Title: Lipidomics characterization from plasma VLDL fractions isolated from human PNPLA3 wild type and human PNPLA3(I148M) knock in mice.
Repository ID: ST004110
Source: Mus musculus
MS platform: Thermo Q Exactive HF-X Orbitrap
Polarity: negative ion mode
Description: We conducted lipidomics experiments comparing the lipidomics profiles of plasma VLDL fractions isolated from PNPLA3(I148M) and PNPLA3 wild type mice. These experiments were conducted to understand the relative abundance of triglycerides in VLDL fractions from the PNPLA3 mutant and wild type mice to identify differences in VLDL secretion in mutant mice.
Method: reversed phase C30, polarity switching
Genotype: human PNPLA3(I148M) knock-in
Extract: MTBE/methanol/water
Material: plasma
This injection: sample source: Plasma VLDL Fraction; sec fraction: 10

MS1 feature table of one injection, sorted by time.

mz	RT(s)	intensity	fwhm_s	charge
840.947	400	6.2e4	13	-
621.868	401	9.6e4	19	-
454.900	401	4.7e4	9	-
494.853	402	7.7e4	50	-
470.939	403	1.8e5	94	-
554.874	403	1.7e5	85	-
249.010	403	1.6e5	9	-
640.810	403	1.6e5	77	-
262.990	403	1.1e5	48	-
668.842	403	1.1e5	32	-
584.841	403	1.0e5	23	-
600.920	403	1.0e5	81	-
470.913	403	8.9e4	25	-
256.955	403	7.8e4	11	-
200.919	403	4.8e4	10	-
248.938	404	1.6e5	11	-
212.979	404	1.0e5	38	-
838.949	404	7.8e4	29	-
244.114	404	5.2e4	10	-
652.829	405	2.2e5	52	-
482.958	405	1.7e5	57	-
582.909	405	1.4e5	74	-
670.839	405	8.8e4	19	-
346.860	405	8.8e4	27	-
844.949	405	8.7e4	41	-
508.869	405	8.2e4	10	-
566.893	405	7.2e4	6	-
250.981	405	6.6e4	19	-
505.904	405	6.3e4	9	-
585.910	405	5.4e4	16	-
236.930	405	8.9e4	12	-
504.877	405	7.3e4	24	-
530.935	405	6.3e4	9	-
612.840	405	4.7e4	9	-
253.145	406	5.8e4	6	-
494.873	406	5.5e4	9	-
638.813	407	1.2e5	91	-
466.945	407	1.1e5	43	-
587.907	407	8.1e4	13	-
248.775	407	6.1e4	7	-
